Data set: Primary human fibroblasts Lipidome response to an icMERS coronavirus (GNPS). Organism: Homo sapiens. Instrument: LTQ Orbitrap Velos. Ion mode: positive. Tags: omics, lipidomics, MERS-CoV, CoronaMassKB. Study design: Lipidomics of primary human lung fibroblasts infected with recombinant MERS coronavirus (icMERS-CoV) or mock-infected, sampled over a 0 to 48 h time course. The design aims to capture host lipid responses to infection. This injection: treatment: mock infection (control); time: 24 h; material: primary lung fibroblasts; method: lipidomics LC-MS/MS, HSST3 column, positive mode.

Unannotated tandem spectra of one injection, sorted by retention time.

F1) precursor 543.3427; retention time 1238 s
297.116 (8), 337.285 (6), 369.310 (8), 379.221 (8), 383.149 (10), 411.385 (10), 413.384 (10), 417.471 (6), 423.399 (9), 429.191 (7), 432.452 (7), 437.038 (12), 441.411 (7), 445.390 (7), 455.437 (7), 458.323 (13), 467.427 (10), 480.280 (11), 483.289 (21), 484.488 (6), 485.377 (29), 496.232 (6), 497.394 (16), 498.457 (9), 499.417 (10), 508.371 (12), 509.616 (7), 511.318 (17), 513.271 (11), 525.357 (100), 526.419 (55), 527.454 (13), 531.651 (12), 534.912 (14), 535.659 (6), 537.189 (12)

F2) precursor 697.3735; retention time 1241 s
103.039 (25), 106.906 (4), 133.086 (5), 140.001 (4), 169.973 (3), 184.072 (5), 192.981 (4), 225.756 (3), 228.116 (3), 249.180 (3), 253.135 (4), 255.232 (40), 256.235 (26), 269.249 (9), 279.024 (2), 313.122 (4), 369.183 (43), 433.154 (9), 439.332 (3), 471.317 (3), 555.270 (5), 561.063 (3), 577.508 (3), 583.254 (19), 599.498 (7), 600.483 (3), 611.326 (62), 638.450 (4), 639.321 (100), 641.333 (5), 657.491 (4), 695.437 (4)

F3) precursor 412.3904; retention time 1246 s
183.132 (4), 193.088 (3), 225.175 (5), 240.270 (3), 255.185 (6), 263.294 (2), 267.263 (2), 269.195 (11), 283.292 (3), 285.307 (4), 288.281 (3), 289.252 (3), 299.350 (4), 309.327 (3), 311.307 (4), 314.372 (7), 325.309 (3), 333.393 (3), 336.390 (3), 339.274 (4), 348.425 (13), 349.375 (34), 352.376 (23), 353.273 (8), 355.317 (6), 356.293 (3), 368.239 (3), 370.307 (6), 371.256 (4), 376.385 (5), 377.364 (10), 381.417 (3), 384.350 (3), 394.338 (64), 395.346 (100), 403.987 (4)

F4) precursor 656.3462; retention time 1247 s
199.080 (4), 219.081 (4), 255.199 (6), 282.151 (3), 303.180 (5), 306.186 (5), 372.328 (4), 449.954 (6), 457.331 (14), 463.379 (12), 466.342 (4), 468.324 (6), 479.445 (5), 515.413 (4), 524.415 (5), 541.532 (7), 551.740 (4), 570.575 (4), 571.378 (5), 579.463 (4), 580.530 (10), 581.322 (17), 596.377 (7), 597.448 (12), 598.487 (6), 600.390 (31), 603.547 (5), 605.432 (8), 607.468 (18), 611.626 (4), 612.485 (4), 621.608 (4), 622.555 (5), 624.669 (7), 638.544 (50), 639.466 (100)

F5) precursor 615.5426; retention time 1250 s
140.125 (3), 364.305 (3), 460.472 (6), 476.475 (33), 502.491 (12), 503.500 (100), 504.412 (5), 598.505 (4), 606.931 (4)

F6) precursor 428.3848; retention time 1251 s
111.115 (2), 129.114 (4), 185.131 (5), 186.123 (4), 208.944 (15), 269.239 (11), 270.326 (19), 285.290 (6), 287.265 (3), 288.354 (4), 289.343 (2), 293.191 (2), 316.285 (11), 318.990 (100), 325.340 (3), 341.012 (49), 343.331 (2), 355.303 (2), 365.385 (5), 368.343 (5), 370.266 (3), 383.332 (8), 384.303 (3), 386.405 (3), 393.386 (5), 394.174 (4), 410.374 (42), 411.375 (32)

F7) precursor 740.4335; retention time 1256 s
324.320 (7), 331.280 (4), 370.237 (3), 371.281 (100), 372.095 (4), 397.352 (4), 423.166 (2), 453.349 (5), 553.572 (2), 559.528 (2), 571.464 (4), 599.768 (2), 626.315 (3), 639.494 (3), 655.301 (3), 677.456 (2), 680.582 (2), 681.756 (2), 682.478 (3), 693.591 (10), 695.696 (2), 705.531 (3), 722.704 (7), 723.592 (27), 731.625 (9)

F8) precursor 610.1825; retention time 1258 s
149.045 (17), 167.056 (5), 221.084 (25), 225.043 (2), 239.095 (16), 266.999 (3), 281.052 (13), 285.010 (29), 299.062 (23), 344.977 (5), 355.070 (100), 373.081 (2), 400.985 (11), 415.037 (10), 418.995 (8), 489.057 (3), 526.365 (6)

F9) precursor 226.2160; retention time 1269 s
86.106 (30), 111.130 (3), 121.055 (4), 127.111 (6), 137.164 (3), 152.153 (5), 154.172 (3), 156.005 (3), 163.163 (3), 166.136 (30), 167.107 (100), 168.182 (14), 180.175 (10), 191.218 (6), 194.143 (3), 208.145 (71), 209.228 (23), 210.131 (2)

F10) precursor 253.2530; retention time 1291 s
69.093 (2), 109.053 (11), 111.045 (9), 123.143 (13), 125.149 (7), 137.164 (5), 151.085 (16), 153.161 (3), 155.069 (2), 161.120 (2), 165.115 (6), 167.205 (3), 169.182 (4), 177.107 (4), 179.175 (8), 183.178 (7), 192.969 (8), 195.140 (6), 197.124 (12), 209.178 (2), 211.022 (9), 217.171 (19), 221.245 (2), 225.251 (6), 226.257 (4), 235.146 (100), 236.122 (6)

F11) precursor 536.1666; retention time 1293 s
149.045 (49), 167.056 (15), 184.074 (3), 221.085 (9), 223.064 (10), 225.043 (3), 239.095 (7), 281.052 (56), 281.248 (10), 299.062 (100), 326.966 (4), 341.019 (7), 344.977 (21), 355.071 (2), 359.029 (17), 415.037 (43), 503.109 (3)

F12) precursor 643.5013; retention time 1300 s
133.086 (2), 309.279 (5), 377.254 (4), 378.262 (2), 445.317 (23), 458.325 (1), 475.314 (4), 489.379 (10), 501.379 (2), 514.388 (1), 531.377 (47), 557.442 (12), 571.456 (1), 643.502 (100)

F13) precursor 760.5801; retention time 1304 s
117.091 (6), 133.086 (34), 149.045 (4), 177.112 (11), 184.074 (100), 221.085 (3), 221.140 (2), 281.052 (4), 299.063 (7), 300.063 (2), 301.059 (3), 355.071 (3), 359.029 (3), 360.029 (2), 361.027 (2), 415.037 (2), 417.036 (4), 760.589 (3)

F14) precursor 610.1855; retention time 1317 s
149.045 (17), 167.056 (5), 221.085 (24), 225.043 (3), 239.095 (17), 266.999 (3), 281.052 (12), 285.010 (29), 299.062 (22), 344.977 (5), 355.071 (100), 400.986 (10), 415.037 (10), 418.996 (7), 489.058 (2)

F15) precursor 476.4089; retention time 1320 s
209.101 (4), 235.083 (3), 308.320 (2), 321.283 (8), 333.178 (3), 363.279 (6), 364.312 (100), 365.333 (16), 402.248 (2), 403.344 (3), 415.291 (3), 419.377 (4), 420.322 (10), 433.293 (5), 441.446 (4), 458.416 (19), 459.351 (25), 460.506 (2)

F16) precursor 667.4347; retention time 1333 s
311.228 (11), 384.265 (10), 403.388 (7), 419.444 (11), 422.518 (8), 425.456 (8), 435.534 (8), 436.375 (8), 452.464 (10), 481.245 (9), 493.604 (9), 496.427 (8), 518.476 (7), 531.423 (9), 535.415 (8), 537.323 (11), 546.582 (7), 552.758 (9), 565.490 (11), 573.297 (9), 579.086 (12), 591.473 (13), 593.408 (22), 606.356 (7), 607.533 (36), 608.850 (10), 609.568 (77), 611.604 (7), 620.598 (8), 623.470 (12), 629.683 (9), 632.644 (32), 635.569 (12), 649.502 (100), 650.491 (37), 658.120 (11)

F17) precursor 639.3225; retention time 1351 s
369.249 (11), 433.228 (4), 583.373 (27), 611.416 (100), 612.116 (4), 621.412 (6)

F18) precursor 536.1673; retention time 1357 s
104.107 (4), 147.066 (3), 149.045 (60), 167.056 (20), 184.074 (11), 221.085 (10), 223.064 (9), 225.043 (7), 239.095 (7), 281.052 (56), 283.031 (2), 299.062 (100), 326.966 (6), 341.018 (7), 344.977 (33), 355.070 (3), 359.029 (14), 415.037 (18)

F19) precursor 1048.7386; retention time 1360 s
309.252 (54), 310.103 (2), 335.387 (4), 353.385 (8), 441.376 (7), 485.467 (4), 573.608 (2), 723.554 (5), 987.919 (3), 1030.314 (3), 1031.796 (100)

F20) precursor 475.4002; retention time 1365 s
209.118 (4), 321.295 (24), 363.270 (100), 364.165 (4), 403.376 (9), 419.260 (8), 457.376 (8), 460.426 (21)

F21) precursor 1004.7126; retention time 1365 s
133.086 (12), 177.112 (2), 309.279 (100)

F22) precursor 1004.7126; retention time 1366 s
309.321 (52), 335.361 (4), 353.367 (8), 397.353 (3), 441.501 (5), 485.484 (3), 679.642 (4), 943.850 (3), 986.857 (6), 987.803 (100)

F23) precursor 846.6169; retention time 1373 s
283.253 (57), 327.356 (2), 415.362 (6), 459.385 (2), 547.334 (3), 661.710 (8), 828.986 (11), 829.695 (100), 830.662 (2)

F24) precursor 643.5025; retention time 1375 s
378.268 (20), 445.373 (12), 475.383 (20), 488.537 (5), 489.552 (3), 490.429 (37), 501.496 (8), 513.515 (2), 516.523 (5), 531.430 (100), 532.339 (2), 557.480 (92), 558.261 (4), 570.567 (3), 587.510 (22), 613.565 (31), 625.560 (11), 626.581 (2)

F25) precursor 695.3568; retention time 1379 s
102.128 (79), 106.906 (20), 133.150 (13), 134.891 (13), 158.915 (14), 168.012 (19), 184.074 (100), 211.123 (15), 219.060 (13), 247.124 (14), 281.252 (16), 309.279 (18), 311.294 (27), 336.899 (17), 358.218 (13), 369.180 (16), 391.279 (15), 406.816 (15), 435.191 (16), 586.303 (15), 592.818 (15), 639.277 (19)

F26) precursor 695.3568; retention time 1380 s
184.092 (18), 293.274 (9), 307.376 (11), 335.400 (10), 355.262 (8), 369.353 (17), 371.285 (10), 405.474 (8), 476.514 (9), 497.434 (8), 535.475 (10), 537.475 (9), 579.010 (13), 592.507 (9), 601.583 (19), 603.357 (13), 607.612 (8), 608.530 (8), 610.248 (21), 619.630 (17), 621.492 (19), 632.821 (12), 635.638 (29), 636.527 (27), 637.600 (24), 639.404 (29), 649.965 (16), 651.432 (13), 656.902 (12), 658.666 (9), 660.305 (17), 663.648 (10), 676.643 (28), 677.551 (100), 678.564 (27), 687.058 (31)

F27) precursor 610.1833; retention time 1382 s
149.045 (45), 167.056 (15), 184.074 (3), 221.085 (48), 225.043 (7), 239.095 (33), 266.999 (10), 268.978 (4), 281.052 (27), 285.010 (100), 291.195 (10), 292.203 (67), 299.062 (50), 326.966 (3), 339.039 (3), 344.977 (16), 355.071 (82), 359.029 (4), 376.260 (47), 400.985 (25), 415.038 (7), 418.996 (18)

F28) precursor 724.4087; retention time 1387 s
299.846 (7), 405.292 (6), 464.336 (5), 503.513 (8), 520.569 (8), 521.460 (6), 523.601 (6), 538.408 (6), 562.114 (9), 563.597 (9), 578.398 (6), 590.076 (8), 611.498 (8), 614.782 (8), 625.555 (7), 626.805 (8), 635.422 (6), 637.554 (21), 638.471 (8), 639.519 (7), 661.574 (7), 663.560 (8), 664.460 (7), 665.743 (15), 674.675 (20), 675.553 (29), 679.782 (5), 688.790 (12), 689.715 (14), 690.612 (32), 691.739 (6), 692.643 (25), 705.089 (6), 705.807 (23), 706.515 (100), 707.474 (40)

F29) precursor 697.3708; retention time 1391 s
106.903 (3), 147.117 (5), 239.048 (2), 311.291 (2), 337.025 (15), 362.773 (2), 393.087 (28), 469.121 (7), 472.292 (2), 514.809 (2), 525.181 (45), 526.172 (3), 529.102 (2), 581.243 (100), 582.249 (5), 588.723 (2), 637.308 (6), 659.291 (10), 670.657 (3), 675.261 (2), 681.928 (2)

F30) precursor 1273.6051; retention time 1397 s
525.228 (15), 581.352 (36), 637.350 (100), 638.332 (2)

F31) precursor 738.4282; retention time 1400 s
269.294 (8), 283.327 (54), 319.163 (7), 352.431 (6), 420.463 (7), 513.393 (8), 519.412 (7), 550.432 (10), 579.649 (7), 597.505 (6), 632.711 (8), 637.535 (73), 638.492 (9), 640.486 (7), 647.569 (7), 650.481 (6), 659.394 (34), 661.570 (7), 663.639 (8), 678.575 (12), 680.490 (8), 681.516 (8), 682.441 (17), 693.596 (29), 694.638 (14), 695.333 (10), 696.952 (8), 702.615 (11), 703.661 (12), 706.480 (16), 708.642 (9), 711.706 (10), 713.528 (10), 720.431 (100), 721.551 (53), 729.796 (10)

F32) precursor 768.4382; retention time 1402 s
354.805 (10), 417.436 (9), 425.010 (12), 473.465 (8), 559.454 (10), 565.420 (8), 627.551 (60), 637.480 (13), 638.473 (14), 641.124 (9), 650.464 (34), 659.402 (22), 660.449 (17), 663.713 (7), 670.618 (13), 672.817 (8), 676.568 (7), 677.369 (13), 679.504 (8), 684.759 (12), 690.468 (11), 693.558 (12), 694.509 (8), 699.577 (9), 706.465 (11), 708.754 (27), 709.636 (15), 710.464 (11), 717.259 (20), 719.791 (12), 725.750 (17), 733.526 (19), 734.689 (7), 750.567 (61), 751.596 (100), 759.919 (15)

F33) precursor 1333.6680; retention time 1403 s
377.148 (19), 386.326 (21), 466.435 (22), 510.384 (32), 521.501 (17), 525.222 (18), 578.618 (29), 586.651 (27), 604.865 (32), 681.353 (24), 707.102 (23), 787.020 (17), 805.270 (16), 820.923 (17), 859.801 (26), 938.791 (19), 988.969 (30), 997.725 (100), 1018.008 (19), 1035.115 (18), 1038.730 (21), 1097.302 (20), 1101.638 (28), 1117.298 (18), 1150.773 (23), 1172.942 (23), 1178.642 (66), 1229.939 (42), 1266.356 (97), 1273.824 (56), 1290.556 (20), 1292.579 (39), 1294.040 (25), 1314.784 (58), 1316.215 (46), 1319.940 (59)

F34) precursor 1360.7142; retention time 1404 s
419.862 (12), 469.172 (14), 556.370 (18), 574.804 (22), 581.999 (14), 618.269 (24), 668.226 (17), 677.808 (15), 721.360 (29), 722.935 (17), 723.805 (15), 724.412 (45), 729.630 (15), 759.299 (18), 768.388 (19), 816.405 (41), 916.570 (20), 1001.631 (12), 1024.368 (22), 1042.113 (46), 1042.905 (40), 1043.912 (85), 1060.153 (36), 1109.416 (18), 1116.913 (14), 1156.727 (19), 1164.408 (19), 1178.285 (32), 1180.253 (17), 1215.697 (18), 1224.226 (56), 1234.109 (19), 1255.455 (100), 1257.640 (13), 1275.304 (34), 1344.126 (47)

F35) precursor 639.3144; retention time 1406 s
337.024 (3), 338.028 (3), 339.029 (2), 393.087 (5), 394.090 (8), 395.093 (7), 470.121 (2), 471.125 (3), 526.185 (14), 527.187 (31), 582.247 (20), 583.250 (100), 639.313 (15)

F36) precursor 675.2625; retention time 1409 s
184.164 (65), 311.091 (7), 335.297 (9), 458.421 (7), 483.483 (8), 487.385 (19), 524.420 (10), 535.466 (8), 541.553 (7), 545.471 (7), 547.507 (10), 550.410 (8), 555.208 (7), 561.731 (8), 562.695 (10), 569.632 (6), 570.461 (7), 571.390 (6), 576.663 (8), 577.663 (11), 599.608 (8), 601.572 (9), 613.552 (15), 614.801 (14), 615.487 (11), 616.489 (10), 617.488 (17), 619.512 (7), 631.491 (11), 634.620 (9), 643.902 (14), 646.507 (8), 656.677 (26), 657.515 (100), 658.608 (21), 666.241 (14)

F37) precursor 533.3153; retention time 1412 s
285.173 (3), 293.354 (4), 309.264 (5), 377.364 (19), 378.331 (13), 382.880 (4), 384.398 (4), 402.323 (3), 403.451 (4), 414.672 (4), 419.367 (24), 420.336 (100), 421.302 (31), 445.432 (8), 459.307 (12), 461.390 (4), 469.416 (4), 470.350 (4), 471.327 (4), 473.419 (18), 475.451 (14), 476.344 (4), 483.440 (3), 487.464 (7), 489.520 (6), 491.720 (4), 497.513 (13), 498.402 (3), 499.402 (4), 502.676 (3), 507.985 (3), 514.488 (13), 515.431 (86), 516.398 (19), 517.459 (3), 524.889 (41)

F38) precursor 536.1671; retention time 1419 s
147.066 (2), 149.045 (55), 167.056 (18), 221.084 (10), 223.064 (10), 225.043 (4), 239.095 (7), 281.052 (57), 299.062 (100), 326.966 (5), 341.018 (7), 344.977 (24), 355.071 (2), 359.029 (16), 415.037 (38)

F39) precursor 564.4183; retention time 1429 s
424.431 (2), 480.435 (100), 481.425 (8), 508.458 (42), 509.428 (3), 546.549 (5), 547.439 (3)

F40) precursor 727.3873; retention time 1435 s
295.308 (2), 371.290 (3), 429.349 (2), 546.524 (2), 628.615 (3), 629.730 (4), 638.076 (3), 653.465 (2), 666.563 (2), 667.594 (7), 668.631 (4), 669.436 (100), 670.450 (4), 678.404 (2), 691.659 (3), 708.610 (3), 709.570 (11), 710.566 (5)
